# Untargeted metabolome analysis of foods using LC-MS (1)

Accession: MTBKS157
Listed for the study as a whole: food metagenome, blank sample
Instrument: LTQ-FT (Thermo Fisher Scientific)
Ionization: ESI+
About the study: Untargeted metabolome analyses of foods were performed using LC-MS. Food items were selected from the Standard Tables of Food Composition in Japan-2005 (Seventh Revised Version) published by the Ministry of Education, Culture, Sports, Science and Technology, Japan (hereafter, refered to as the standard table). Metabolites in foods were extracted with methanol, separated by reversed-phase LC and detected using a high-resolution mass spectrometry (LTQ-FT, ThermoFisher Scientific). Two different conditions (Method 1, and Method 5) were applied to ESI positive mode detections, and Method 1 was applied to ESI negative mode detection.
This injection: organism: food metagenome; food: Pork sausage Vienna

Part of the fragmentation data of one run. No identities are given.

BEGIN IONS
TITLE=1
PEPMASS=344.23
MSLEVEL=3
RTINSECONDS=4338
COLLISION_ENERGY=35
283.1599 16
284.2093 100
285.1652 33
286.3601 3
298.1597 3
326.2292 7
END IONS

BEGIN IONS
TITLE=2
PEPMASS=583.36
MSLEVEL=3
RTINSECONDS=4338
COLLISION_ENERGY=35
251.1273 4
283.1363 8
343.1878 100
402.2375 3
415.3561 4
523.4122 4
555.4034 5
565.4335 17
566.3484 26
568.3503 23
END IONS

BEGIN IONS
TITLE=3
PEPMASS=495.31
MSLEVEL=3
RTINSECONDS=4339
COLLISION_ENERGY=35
237.5223 21
330.2857 29
421.2845 24
434.5154 23
436.2600 100
451.3705 50
461.5324 22
477.4718 46
479.3194 57
480.2530 46
END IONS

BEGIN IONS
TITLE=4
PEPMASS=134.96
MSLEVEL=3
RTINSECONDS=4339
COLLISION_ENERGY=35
78.9324 100
END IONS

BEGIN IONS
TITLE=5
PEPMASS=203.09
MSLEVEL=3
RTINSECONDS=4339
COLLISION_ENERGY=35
131.3165 5
134.9595 100
142.8838 2
145.1084 18
160.9644 10
172.9952 28
175.0566 52
185.0367 25
END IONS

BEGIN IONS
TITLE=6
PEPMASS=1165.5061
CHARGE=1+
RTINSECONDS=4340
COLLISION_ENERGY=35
343.2612 3
566.3744 3
583.4281 100
END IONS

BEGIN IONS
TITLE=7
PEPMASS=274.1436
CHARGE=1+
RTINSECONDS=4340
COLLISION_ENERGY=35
83.9749 3
98.0239 5
134.9113 100
139.1376 4
144.9778 5
160.9669 21
173.0570 4
174.9331 9
203.0810 54
256.1443 5
END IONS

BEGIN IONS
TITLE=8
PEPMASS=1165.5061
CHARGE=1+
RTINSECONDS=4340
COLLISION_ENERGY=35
343.1949 2
566.3587 3
568.2762 2
583.3563 100
END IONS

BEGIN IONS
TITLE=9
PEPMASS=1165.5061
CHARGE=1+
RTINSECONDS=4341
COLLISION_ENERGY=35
343.1511 3
566.5887 3
567.4221 4
568.4052 2
583.4053 100
584.3593 82
585.3711 4
END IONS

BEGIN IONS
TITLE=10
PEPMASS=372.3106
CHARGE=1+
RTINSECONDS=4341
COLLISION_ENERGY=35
211.0184 27
312.1349 3
313.2357 100
340.3688 2
354.1495 3
END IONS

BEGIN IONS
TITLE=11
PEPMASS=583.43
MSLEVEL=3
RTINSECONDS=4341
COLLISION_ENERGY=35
251.1864 5
283.1624 8
343.2660 100
415.3421 4
417.3024 3
523.3145 4
555.3945 3
565.3771 16
566.3250 28
568.2852 19
END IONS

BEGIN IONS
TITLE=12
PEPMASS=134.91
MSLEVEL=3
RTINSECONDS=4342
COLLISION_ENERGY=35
79.0778 100
END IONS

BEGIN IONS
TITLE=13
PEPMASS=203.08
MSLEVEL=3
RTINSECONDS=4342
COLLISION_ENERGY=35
131.0577 5
135.0152 100
145.0117 18
146.9076 5
173.0427 28
175.0484 38
184.9950 4
END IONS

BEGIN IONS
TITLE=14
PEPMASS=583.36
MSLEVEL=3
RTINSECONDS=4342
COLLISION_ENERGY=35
251.1245 6
283.1228 7
343.1876 100
415.4095 4
417.3320 3
523.3166 3
555.3707 5
565.3510 19
566.3117 29
568.3232 22
END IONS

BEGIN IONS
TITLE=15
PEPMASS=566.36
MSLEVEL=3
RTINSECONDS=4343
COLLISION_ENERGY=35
343.2380 26
400.2928 20
401.3696 26
413.3577 12
506.3119 32
520.5731 12
537.5043 19
538.3018 14
548.4385 100
550.1639 10
END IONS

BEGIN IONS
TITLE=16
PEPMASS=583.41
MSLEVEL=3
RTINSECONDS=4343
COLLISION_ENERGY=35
251.1807 7
283.1643 7
284.1473 6
343.1889 100
344.2708 31
565.3676 14
566.3997 34
567.2916 8
568.3536 13
569.2969 16
END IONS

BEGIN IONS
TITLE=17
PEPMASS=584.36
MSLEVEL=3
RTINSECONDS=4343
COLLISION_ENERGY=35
250.9847 8
252.1312 7
283.1439 14
283.9579 9
343.1735 94
344.2682 100
416.2632 9
566.4101 46
567.3879 33
569.3629 41
END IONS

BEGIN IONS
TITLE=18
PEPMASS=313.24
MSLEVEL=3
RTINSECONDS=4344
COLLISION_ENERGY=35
109.1740 4
211.0954 100
294.8890 5
298.4483 3
END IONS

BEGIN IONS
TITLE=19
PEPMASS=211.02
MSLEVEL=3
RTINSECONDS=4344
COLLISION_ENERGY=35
76.5397 9
127.3068 77
193.0406 100
END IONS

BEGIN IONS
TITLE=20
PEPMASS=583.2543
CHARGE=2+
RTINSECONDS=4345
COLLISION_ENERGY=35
251.2117 5
283.1110 7
343.1931 100
344.2146 11
555.3607 6
565.3386 13
566.3627 32
567.4666 4
568.3737 15
569.3871 5
END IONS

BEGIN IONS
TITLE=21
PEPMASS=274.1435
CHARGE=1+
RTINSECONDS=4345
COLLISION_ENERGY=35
97.8938 3
134.9660 100
138.9505 4
144.9388 4
161.0530 28
172.9854 5
175.1242 9
202.9827 49
205.1064 4
256.2546 6
END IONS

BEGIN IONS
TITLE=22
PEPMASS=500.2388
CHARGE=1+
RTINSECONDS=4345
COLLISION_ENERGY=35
264.1548 17
359.2851 28
387.0050 17
429.5011 91
456.5308 18
468.9063 26
481.4621 100
482.3070 44
483.2143 46
491.7145 17
END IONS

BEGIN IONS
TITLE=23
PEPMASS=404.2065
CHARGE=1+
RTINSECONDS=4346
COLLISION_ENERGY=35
355.1821 11
361.0272 4
373.1785 6
376.2078 12
377.2299 11
385.9036 10
387.1120 100
389.0713 4
390.2041 8
394.7946 5
END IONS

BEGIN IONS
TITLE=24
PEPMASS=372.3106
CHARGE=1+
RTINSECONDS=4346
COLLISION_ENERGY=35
211.1956 20
313.2180 100
323.0803 2
329.1453 3
354.3399 4
357.2987 3
END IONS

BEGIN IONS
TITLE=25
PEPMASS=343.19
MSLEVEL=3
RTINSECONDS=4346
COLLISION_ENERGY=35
283.1660 100
284.1971 30
297.2190 4
325.2306 7
END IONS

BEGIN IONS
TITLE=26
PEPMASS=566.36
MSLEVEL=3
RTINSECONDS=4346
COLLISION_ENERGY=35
343.1962 38
385.2433 9
397.2989 10
400.1874 15
401.3619 52
506.3148 13
530.3705 10
538.5117 34
548.3113 100
549.3651 12
END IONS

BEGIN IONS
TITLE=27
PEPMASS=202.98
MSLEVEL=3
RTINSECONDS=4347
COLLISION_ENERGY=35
131.1716 5
134.9534 100
145.0759 13
160.9853 29
172.8861 40
175.1263 12
185.0273 2
END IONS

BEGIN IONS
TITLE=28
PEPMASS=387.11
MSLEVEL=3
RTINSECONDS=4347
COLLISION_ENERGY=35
126.4499 54
202.9908 33
249.0404 46
263.0176 69
265.1351 47
281.1876 100
345.2947 68
355.2170 39
368.3282 35
371.4659 83
END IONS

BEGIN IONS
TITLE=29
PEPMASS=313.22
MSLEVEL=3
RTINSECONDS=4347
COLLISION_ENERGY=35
97.0312 5
211.0846 100
286.3126 6
295.0593 4
END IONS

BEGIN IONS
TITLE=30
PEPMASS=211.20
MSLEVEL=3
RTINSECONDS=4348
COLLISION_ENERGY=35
110.9759 88
122.9375 73
137.0490 100
193.1394 39
END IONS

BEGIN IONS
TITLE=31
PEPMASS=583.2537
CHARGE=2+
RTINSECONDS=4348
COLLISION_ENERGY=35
251.1538 6
283.2410 8
343.1804 100
344.2023 9
555.3428 7
565.3782 19
566.3661 36
567.2875 4
568.3138 19
569.3770 4
END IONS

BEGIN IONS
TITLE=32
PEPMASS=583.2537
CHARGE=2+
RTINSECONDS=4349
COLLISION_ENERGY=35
251.2032 6
283.2399 7
343.1805 100
344.3050 16
555.3396 5
565.3583 16
566.3798 28
567.3782 10
568.3125 13
569.4059 6
END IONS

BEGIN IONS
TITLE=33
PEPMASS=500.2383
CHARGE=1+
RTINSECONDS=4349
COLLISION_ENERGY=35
369.4315 79
429.8147 91
456.4041 37
464.8705 79
468.4582 80
471.8708 62
482.3308 60
483.0738 57
485.2153 54
490.6938 100
END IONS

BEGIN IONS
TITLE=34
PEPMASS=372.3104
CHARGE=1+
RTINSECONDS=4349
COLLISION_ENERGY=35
144.1427 2
211.0893 28
218.0417 2
313.3126 100
345.2355 3
354.1559 7
355.2626 4
357.3859 5
END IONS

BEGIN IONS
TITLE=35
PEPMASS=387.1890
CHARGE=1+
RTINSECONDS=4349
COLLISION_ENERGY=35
113.8813 8
118.9525 4
127.0771 5
233.0197 6
245.0156 5
263.0515 13
265.0969 5
274.2301 100
281.0979 13
369.3346 4
END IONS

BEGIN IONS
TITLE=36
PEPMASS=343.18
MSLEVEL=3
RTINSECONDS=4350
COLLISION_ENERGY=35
283.1088 100
284.2079 28
285.2387 3
297.2000 5
325.2131 6
END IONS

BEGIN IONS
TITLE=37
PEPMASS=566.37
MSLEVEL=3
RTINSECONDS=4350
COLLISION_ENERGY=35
343.2378 51
399.4179 15
400.3890 22
401.2874 51
487.9055 15
506.4133 19
520.3791 14
538.3677 44
548.3600 100
549.3526 20
END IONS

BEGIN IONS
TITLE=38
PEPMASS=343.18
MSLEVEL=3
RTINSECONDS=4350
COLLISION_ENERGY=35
283.1354 100
284.1308 33
285.1995 4
297.2019 5
325.1515 6
END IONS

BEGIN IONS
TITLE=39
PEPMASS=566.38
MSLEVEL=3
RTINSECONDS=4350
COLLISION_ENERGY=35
343.1959 67
400.2974 25
401.3619 48
506.4005 13
507.4511 20
524.4205 14
530.3703 26
538.3146 28
548.3441 100
549.3471 60
END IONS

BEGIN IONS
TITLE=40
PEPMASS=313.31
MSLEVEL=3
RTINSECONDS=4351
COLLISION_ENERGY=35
210.9839 100
282.1301 5
294.6107 2
END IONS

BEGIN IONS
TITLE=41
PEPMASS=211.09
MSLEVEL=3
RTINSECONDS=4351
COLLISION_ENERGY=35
66.8759 75
95.2448 52
136.9622 100
193.3128 59
END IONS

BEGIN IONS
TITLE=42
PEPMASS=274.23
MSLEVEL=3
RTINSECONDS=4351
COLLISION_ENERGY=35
130.8946 3
135.0412 100
137.8834 5
151.9456 3
160.9330 11
173.0669 3
174.9431 4
185.0841 3
187.1387 3
203.0892 37
END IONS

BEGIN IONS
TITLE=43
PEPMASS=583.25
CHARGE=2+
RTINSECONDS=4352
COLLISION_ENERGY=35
251.1005 5
283.1075 8
343.1922 100
344.2816 11
415.3510 4
523.2402 4
555.3836 6
565.3492 17
566.3227 36
568.3365 20
END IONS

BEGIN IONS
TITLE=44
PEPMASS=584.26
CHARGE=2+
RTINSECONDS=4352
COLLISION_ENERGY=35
251.1900 6
283.1334 7
343.1826 100
344.2122 18
555.2830 6
565.2999 19
566.3612 37
567.3881 17
568.3532 17
569.3130 8
END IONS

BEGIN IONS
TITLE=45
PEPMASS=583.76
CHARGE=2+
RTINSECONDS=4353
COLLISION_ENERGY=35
251.1257 7
283.1888 9
343.1982 100
344.2635 17
555.3117 5
565.3732 20
566.3816 36
567.2992 9
568.3157 19
569.3723 9
END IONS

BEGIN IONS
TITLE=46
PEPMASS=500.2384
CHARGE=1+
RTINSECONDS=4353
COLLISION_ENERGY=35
183.9540 19
369.2339 20
387.3834 46
425.8765 23
440.2473 19
473.2802 38
481.4005 48
482.4128 100
483.2927 30
487.8619 20
END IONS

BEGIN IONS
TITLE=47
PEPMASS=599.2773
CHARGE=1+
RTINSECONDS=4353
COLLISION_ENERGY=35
386.3591 5
462.1906 5
514.2126 100
581.3378 10
583.5449 6
584.3411 2
END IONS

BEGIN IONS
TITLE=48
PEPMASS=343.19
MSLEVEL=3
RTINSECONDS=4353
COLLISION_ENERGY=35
237.1471 4
283.1624 100
284.1300 32
297.2135 6
325.1946 7
END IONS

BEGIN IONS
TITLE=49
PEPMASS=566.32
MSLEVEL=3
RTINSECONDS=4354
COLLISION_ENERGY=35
343.1384 34
400.6270 31
401.3264 18
488.3844 8
506.1929 13
530.2853 16
538.3893 38
547.4272 14
548.3177 100
549.3921 12
END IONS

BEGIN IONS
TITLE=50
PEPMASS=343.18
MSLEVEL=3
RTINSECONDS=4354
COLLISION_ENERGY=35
237.2210 2
279.2307 2
283.1228 100
284.2168 27
285.0668 3
297.1453 5
325.1737 10
326.0619 3
END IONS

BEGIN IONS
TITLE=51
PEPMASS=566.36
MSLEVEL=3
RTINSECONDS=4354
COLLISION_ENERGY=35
343.2307 54
344.3022 13
400.3766 33
401.2834 37
488.3282 11
505.9765 29
538.2413 28
539.5112 13
548.3030 100
549.4811 20
END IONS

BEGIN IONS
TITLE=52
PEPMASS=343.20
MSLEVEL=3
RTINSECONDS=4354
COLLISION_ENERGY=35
237.0320 3
255.1840 2
279.2428 2
283.1271 100
284.1311 36
297.1293 4
325.2390 7
END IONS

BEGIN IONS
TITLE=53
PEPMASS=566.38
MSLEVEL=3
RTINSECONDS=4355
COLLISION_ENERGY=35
343.1952 53
383.4794 16
400.2859 26
401.2845 68
488.2199 12
506.1217 37
538.3025 35
539.3494 16
548.3613 100
549.4237 29
END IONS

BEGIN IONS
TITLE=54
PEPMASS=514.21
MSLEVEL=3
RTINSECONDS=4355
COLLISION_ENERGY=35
191.0627 7
295.2193 4
323.1002 3
331.2895 6
349.1290 100
351.3382 4
377.1636 15
392.2933 38
394.2196 6
486.0328 5
END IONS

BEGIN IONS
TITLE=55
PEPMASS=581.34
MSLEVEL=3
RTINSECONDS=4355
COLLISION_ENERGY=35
384.4379 5
386.0671 6
397.6335 8
521.4503 13
522.4343 6
553.2691 22
563.4139 100
564.4661 8
566.4047 37
572.8279 8
END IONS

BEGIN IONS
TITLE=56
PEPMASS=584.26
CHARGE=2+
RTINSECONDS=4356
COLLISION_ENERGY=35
251.1369 5
283.2054 7
343.2036 100
344.1907 19
555.3956 4
565.3040 13
566.3492 35
567.4028 12
568.3709 17
569.2873 7
END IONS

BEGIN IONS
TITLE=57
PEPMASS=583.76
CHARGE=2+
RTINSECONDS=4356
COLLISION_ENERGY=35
283.1875 6
343.2004 100
344.2430 17
402.3164 4
555.3861 5
565.4661 20
566.3414 33
567.3974 9
568.3544 17
569.4622 5
END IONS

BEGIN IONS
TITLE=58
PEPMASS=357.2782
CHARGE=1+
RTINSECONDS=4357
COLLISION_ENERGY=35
161.0983 21
189.0937 17
203.1148 18
215.1334 18
221.0706 37
243.2343 18
247.1244 22
275.2667 46
321.3182 25
339.2681 100
END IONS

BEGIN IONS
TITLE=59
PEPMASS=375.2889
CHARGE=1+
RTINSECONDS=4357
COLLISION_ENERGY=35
149.0717 7
203.2334 6
271.8480 7
325.2241 11
339.1468 11
343.1501 9
347.2206 24
357.2206 100
360.2505 11
361.0168 6
END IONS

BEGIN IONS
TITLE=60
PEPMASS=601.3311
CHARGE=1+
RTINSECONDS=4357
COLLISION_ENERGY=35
341.2621 12
418.3909 10
446.8380 11
487.7479 17
515.1702 100
516.2057 73
574.4040 10
582.7228 31
583.5025 14
589.6546 15
END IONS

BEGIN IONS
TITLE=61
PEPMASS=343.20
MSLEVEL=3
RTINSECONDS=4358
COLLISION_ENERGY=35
237.1920 3
255.1335 3
279.2755 2
283.1677 100
284.1302 31
297.1902 3
325.1874 8
END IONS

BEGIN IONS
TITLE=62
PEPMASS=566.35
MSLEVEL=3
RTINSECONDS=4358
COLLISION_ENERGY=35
343.3113 37
344.3470 15
400.3085 20
401.2159 36
488.3438 15
506.2718 14
538.0244 18
539.3766 14
548.3253 100
549.4172 14
END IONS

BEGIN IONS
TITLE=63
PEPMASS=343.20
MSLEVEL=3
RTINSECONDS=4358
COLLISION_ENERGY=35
237.1221 4
283.1261 100
284.1661 36
297.2452 7
325.1131 8
END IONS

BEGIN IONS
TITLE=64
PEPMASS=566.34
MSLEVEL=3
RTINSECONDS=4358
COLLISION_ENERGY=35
343.0738 80
400.3574 22
401.3105 67
506.3102 19
507.2769 23
531.4969 17
538.3741 70
539.2503 37
548.3342 100
549.4059 17
END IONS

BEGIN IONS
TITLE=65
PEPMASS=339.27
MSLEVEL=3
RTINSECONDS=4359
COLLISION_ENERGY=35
173.2169 3
189.1790 4
201.2927 5
225.2101 3
243.2945 3
245.4174 6
295.4464 8
297.2487 4
311.2383 6
321.2867 100
END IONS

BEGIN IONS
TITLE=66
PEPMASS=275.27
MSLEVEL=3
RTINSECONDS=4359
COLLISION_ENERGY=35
83.1449 4
121.0268 8
167.2179 8
175.1244 8
179.0843 5
213.2062 5
215.1728 18
228.9837 19
239.1205 50
257.2902 100
END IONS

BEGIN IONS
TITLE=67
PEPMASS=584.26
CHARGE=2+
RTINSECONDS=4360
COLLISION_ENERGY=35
283.1646 7
343.1763 100
344.2104 16
402.3478 6
555.3600 7
565.3298 20
566.3057 35
567.3866 14
568.3786 17
569.4208 6
END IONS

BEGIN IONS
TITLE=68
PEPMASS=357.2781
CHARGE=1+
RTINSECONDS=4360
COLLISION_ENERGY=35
175.1248 17
189.0944 22
215.0643 16
221.1445 42
243.2452 20
247.1867 26
257.1808 21
275.2726 51
321.2787 31
339.3394 100
END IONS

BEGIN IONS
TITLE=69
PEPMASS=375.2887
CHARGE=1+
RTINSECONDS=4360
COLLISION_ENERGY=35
169.1263 6
212.0526 4
221.0246 8
272.0923 4
329.1198 4
339.0146 12
343.0430 4
347.2918 6
357.2171 100
358.1115 5
END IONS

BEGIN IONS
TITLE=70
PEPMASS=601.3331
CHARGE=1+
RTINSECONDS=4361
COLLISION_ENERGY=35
253.1514 26
412.4149 25
460.9379 23
466.2686 41
495.2387 36
515.3665 71
516.2393 100
565.1870 32
583.0541 43
584.6820 62
END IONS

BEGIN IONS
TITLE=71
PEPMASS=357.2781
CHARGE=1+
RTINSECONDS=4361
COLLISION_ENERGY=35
161.1776 24
189.1467 31
216.1494 24
221.1600 42
247.2403 23
275.2604 56
276.1800 52
322.3058 33
339.2245 33
340.2732 100
END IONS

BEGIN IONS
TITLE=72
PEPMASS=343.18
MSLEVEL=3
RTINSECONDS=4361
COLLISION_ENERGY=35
237.2289 4
283.1701 100
284.1339 30
285.1605 3
297.2165 4
299.1942 3
315.3530 2
325.0894 5
END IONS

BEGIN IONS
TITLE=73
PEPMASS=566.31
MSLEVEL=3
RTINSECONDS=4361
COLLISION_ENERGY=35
343.2670 75
400.3572 45
401.3459 71
505.3272 23
506.3044 23
530.4389 26
538.4196 61
547.3166 29
548.2656 100
549.4034 52
END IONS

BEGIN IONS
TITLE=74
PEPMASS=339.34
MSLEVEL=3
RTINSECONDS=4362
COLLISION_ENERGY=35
215.2064 4
227.2233 3
243.0012 3
263.0920 4
311.3566 3
321.2886 100
END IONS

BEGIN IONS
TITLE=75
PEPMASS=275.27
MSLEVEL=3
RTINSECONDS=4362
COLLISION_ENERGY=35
159.1660 8
160.8824 9
175.0477 13
179.2148 10
192.9587 5
201.1744 9
215.1042 20
229.1529 10
239.2205 37
257.1582 100
END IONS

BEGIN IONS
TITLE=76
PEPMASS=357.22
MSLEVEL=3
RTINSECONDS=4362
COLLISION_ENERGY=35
149.0268 25
171.1037 17
203.4633 13
228.9479 12
247.1142 37
260.9334 20
263.1465 13
315.3207 18
325.0001 12
339.2784 100
END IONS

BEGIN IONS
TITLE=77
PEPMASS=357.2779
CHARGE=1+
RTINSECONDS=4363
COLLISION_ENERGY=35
161.1062 28
221.2049 48
229.1028 22
243.2557 22
247.2518 24
257.2422 19
261.2057 22
275.1977 52
321.2985 25
339.3007 100
END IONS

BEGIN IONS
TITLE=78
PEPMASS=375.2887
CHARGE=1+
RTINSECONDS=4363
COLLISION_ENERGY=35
181.1306 5
209.0393 5
221.1543 6
222.9861 6
329.3957 6
339.2237 14
343.2957 5
357.2167 100
358.0257 8
361.2765 6
END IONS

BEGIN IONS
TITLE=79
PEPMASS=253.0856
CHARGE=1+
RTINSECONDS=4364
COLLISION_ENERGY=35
151.0608 100
152.0175 6
194.9998 6
197.1077 9
211.1626 7
225.2832 25
235.2064 46
237.9768 28
239.0425 12
246.2008 10
END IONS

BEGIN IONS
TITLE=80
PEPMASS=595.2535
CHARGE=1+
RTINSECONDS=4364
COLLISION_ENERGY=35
414.3686 8
460.2145 2
567.3784 100
568.4073 9
577.3260 13
578.4241 2
580.3777 3
END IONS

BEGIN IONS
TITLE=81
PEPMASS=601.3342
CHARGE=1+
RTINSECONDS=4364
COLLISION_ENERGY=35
285.0021 21
437.7225 30
508.7772 24
514.2394 53
515.1933 77
516.1342 56
525.6194 36
538.6016 19
582.3736 69
583.2851 100
END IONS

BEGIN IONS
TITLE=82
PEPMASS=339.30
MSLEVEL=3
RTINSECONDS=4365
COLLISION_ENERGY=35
163.0077 3
201.4436 3
203.1785 3
225.1273 3
227.1611 3
239.3589 4
295.2734 4
297.3741 3
311.2642 4
321.3144 100
END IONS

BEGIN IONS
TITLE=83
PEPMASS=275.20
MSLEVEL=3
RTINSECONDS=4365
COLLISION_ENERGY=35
135.1568 10
147.0723 15
161.0006 26
179.2164 20
187.2258 16
215.2158 66
219.0570 17
229.2995 13
239.2603 43
257.1086 100
END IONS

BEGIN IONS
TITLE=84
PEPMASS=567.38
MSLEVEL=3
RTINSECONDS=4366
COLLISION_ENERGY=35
304.1732 26
386.2337 100
460.2973 58
494.3926 23
495.4501 17
523.4901 20
539.3319 34
549.3737 39
550.4974 24
552.4073 43
END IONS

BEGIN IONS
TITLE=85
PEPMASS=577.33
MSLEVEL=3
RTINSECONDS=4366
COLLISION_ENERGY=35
258.0082 14
406.5190 11
504.4391 10
505.3262 12
535.4359 15
549.2441 100
550.3509 29
559.1398 13
560.6506 19
562.4729 22
END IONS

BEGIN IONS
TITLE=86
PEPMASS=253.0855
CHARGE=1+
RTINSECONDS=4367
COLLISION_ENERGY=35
128.9123 7
150.9808 100
169.1635 5
170.0825 4
185.1033 4
197.0375 3
198.1423 4
210.0860 8
235.2965 4
238.0095 7
END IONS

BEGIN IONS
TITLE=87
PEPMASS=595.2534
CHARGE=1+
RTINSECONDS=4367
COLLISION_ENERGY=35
304.1402 2
414.2513 6
567.3721 100
568.3765 6
577.3417 11
END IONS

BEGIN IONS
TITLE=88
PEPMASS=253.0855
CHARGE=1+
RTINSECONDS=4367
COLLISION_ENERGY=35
129.0439 6
130.1006 7
150.9472 100
151.9765 21
197.9954 7
218.1139 7
225.1373 17
226.0206 16
238.1158 7
239.0803 7
END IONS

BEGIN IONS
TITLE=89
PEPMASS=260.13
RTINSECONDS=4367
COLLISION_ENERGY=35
174.9822 100
END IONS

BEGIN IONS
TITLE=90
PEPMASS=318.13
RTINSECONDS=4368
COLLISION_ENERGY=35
112.0375 16
168.1004 21
187.0520 10
196.0756 100
205.0286 71
233.0136 5
272.1996 9
287.0571 3
300.1035 77
END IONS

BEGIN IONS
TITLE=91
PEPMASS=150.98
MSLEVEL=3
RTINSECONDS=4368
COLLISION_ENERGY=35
122.9383 100
END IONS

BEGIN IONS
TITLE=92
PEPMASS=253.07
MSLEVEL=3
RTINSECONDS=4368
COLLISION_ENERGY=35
151.0280 100
END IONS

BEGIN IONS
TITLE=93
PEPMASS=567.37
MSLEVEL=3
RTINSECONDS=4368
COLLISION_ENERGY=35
304.2280 23
343.3604 13
386.2953 100
460.3538 74
494.1508 18
523.3823 25
539.4453 27
549.3999 36
550.3937 23
552.4675 45
END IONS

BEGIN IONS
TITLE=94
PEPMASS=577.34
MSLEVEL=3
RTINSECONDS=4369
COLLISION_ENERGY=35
394.3882 27
496.4867 10
504.4145 15
518.3573 14
533.4669 17
549.3426 70
550.3029 24
559.3250 11
560.3982 63
562.2639 100
END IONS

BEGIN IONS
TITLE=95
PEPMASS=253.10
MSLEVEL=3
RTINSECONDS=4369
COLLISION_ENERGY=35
129.0198 10
145.0592 20
147.3210 20
150.9581 89
154.0459 12
179.0162 36
184.9817 14
225.2860 7
238.1834 100
END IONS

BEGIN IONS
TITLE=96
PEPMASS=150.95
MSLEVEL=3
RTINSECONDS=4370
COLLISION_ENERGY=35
95.0648 85
106.9422 100
123.2166 70
END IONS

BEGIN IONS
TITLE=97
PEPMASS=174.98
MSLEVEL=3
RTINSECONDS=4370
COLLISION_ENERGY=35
144.9993 100
END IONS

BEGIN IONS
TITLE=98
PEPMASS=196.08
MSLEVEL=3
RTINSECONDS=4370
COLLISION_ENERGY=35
168.0405 100
END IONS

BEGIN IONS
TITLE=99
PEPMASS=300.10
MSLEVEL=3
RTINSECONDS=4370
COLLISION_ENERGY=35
112.0006 3
187.0746 100
215.0642 82
237.4768 2
244.2435 22
269.5693 5
271.5581 4
272.2309 41
282.1476 5
END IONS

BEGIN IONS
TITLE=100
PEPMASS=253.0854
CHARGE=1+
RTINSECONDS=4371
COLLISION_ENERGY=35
129.0054 17
151.0210 100
151.9142 4
185.9646 3
197.1111 6
225.1494 12
235.0108 3
238.1777 46
239.2594 5
END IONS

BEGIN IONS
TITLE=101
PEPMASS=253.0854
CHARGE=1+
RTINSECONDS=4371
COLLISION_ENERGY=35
128.8518 7
151.0158 100
152.0251 20
167.1452 9
197.1782 9
197.9408 5
210.9912 5
225.1797 7
238.1205 18
239.1275 12
END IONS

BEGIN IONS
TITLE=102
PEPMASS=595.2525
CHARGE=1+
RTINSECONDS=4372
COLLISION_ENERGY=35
414.2306 4
460.3235 2
567.4089 100
568.4960 3
577.4335 12
580.2325 3
END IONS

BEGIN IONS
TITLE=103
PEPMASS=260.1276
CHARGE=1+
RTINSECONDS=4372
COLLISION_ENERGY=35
175.0099 100
END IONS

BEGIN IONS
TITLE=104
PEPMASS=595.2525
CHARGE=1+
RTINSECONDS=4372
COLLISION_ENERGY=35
414.2296 7
415.3830 2
460.3506 3
567.3768 100
568.3786 41
577.3641 12
578.4907 5
END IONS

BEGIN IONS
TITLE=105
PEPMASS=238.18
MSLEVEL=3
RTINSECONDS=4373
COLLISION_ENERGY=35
210.0321 100
END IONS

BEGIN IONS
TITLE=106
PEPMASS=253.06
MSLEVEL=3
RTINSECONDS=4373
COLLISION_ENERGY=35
151.0486 100
165.2026 5
167.0244 10
197.2109 12
211.0249 13
224.9725 19
237.9356 27
END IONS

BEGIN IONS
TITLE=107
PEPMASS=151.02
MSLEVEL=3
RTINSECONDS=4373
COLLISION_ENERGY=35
122.9006 100
END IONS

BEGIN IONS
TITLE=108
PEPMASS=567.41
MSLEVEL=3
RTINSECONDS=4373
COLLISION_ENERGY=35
304.1469 16
343.2209 19
386.2444 88
460.3287 100
494.3701 23
507.6315 13
523.4922 39
539.3426 23
549.3256 35
552.3272 45
END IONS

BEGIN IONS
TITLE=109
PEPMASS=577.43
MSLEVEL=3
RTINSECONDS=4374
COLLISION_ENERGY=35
240.9608 27
343.1827 24
343.9234 27
458.4233 33
470.3436 28
516.3844 22
549.4825 100
559.3202 30
560.4782 56
562.4043 82
END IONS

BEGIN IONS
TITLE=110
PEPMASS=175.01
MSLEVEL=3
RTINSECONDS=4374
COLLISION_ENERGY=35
144.9888 100
END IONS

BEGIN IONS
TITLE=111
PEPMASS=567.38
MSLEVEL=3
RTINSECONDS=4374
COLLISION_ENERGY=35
304.1884 27
343.3078 19
386.2395 66
387.2359 17
460.2789 100
461.4067 23
539.2472 19
549.4003 25
550.4106 24
552.3941 34
END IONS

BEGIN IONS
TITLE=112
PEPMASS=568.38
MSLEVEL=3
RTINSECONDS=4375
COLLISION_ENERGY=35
343.2657 24
386.1870 48
387.3087 64
460.2354 52
461.2363 100
524.4656 23
540.4526 39
550.4271 32
551.3592 24
553.5405 27
END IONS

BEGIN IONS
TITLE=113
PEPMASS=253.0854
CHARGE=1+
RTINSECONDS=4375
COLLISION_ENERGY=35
128.8690 5
150.9756 100
152.0069 25
166.8595 8
197.1609 8
198.1156 6
225.2424 8
226.1860 6
238.1015 14
239.1863 6
END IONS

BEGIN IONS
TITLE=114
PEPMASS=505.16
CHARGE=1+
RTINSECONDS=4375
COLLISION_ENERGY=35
253.0953 100
486.0847 13
487.1356 7
END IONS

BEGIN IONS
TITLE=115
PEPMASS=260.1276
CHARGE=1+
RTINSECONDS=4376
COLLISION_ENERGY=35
145.0646 2
174.9761 100
END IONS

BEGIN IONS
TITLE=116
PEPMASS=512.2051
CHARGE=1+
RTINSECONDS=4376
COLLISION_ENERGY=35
175.1258 4
260.2147 100
357.2556 3
385.7441 3
399.4066 3
409.2313 3
437.0883 2
464.2120 2
493.5671 14
494.4414 20
END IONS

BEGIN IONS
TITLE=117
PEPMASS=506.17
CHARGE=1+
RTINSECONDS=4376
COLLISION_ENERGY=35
253.2231 63
254.2083 100
338.3297 18
375.8048 61
403.0244 29
447.4004 23
460.2959 15
473.5566 16
487.0833 70
488.0384 43
END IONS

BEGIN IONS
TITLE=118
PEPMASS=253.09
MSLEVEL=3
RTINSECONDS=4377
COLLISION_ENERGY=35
151.0786 100
168.8839 3
178.7037 5
185.1169 26
197.0792 11
225.2316 4
235.2796 12
238.1794 17
END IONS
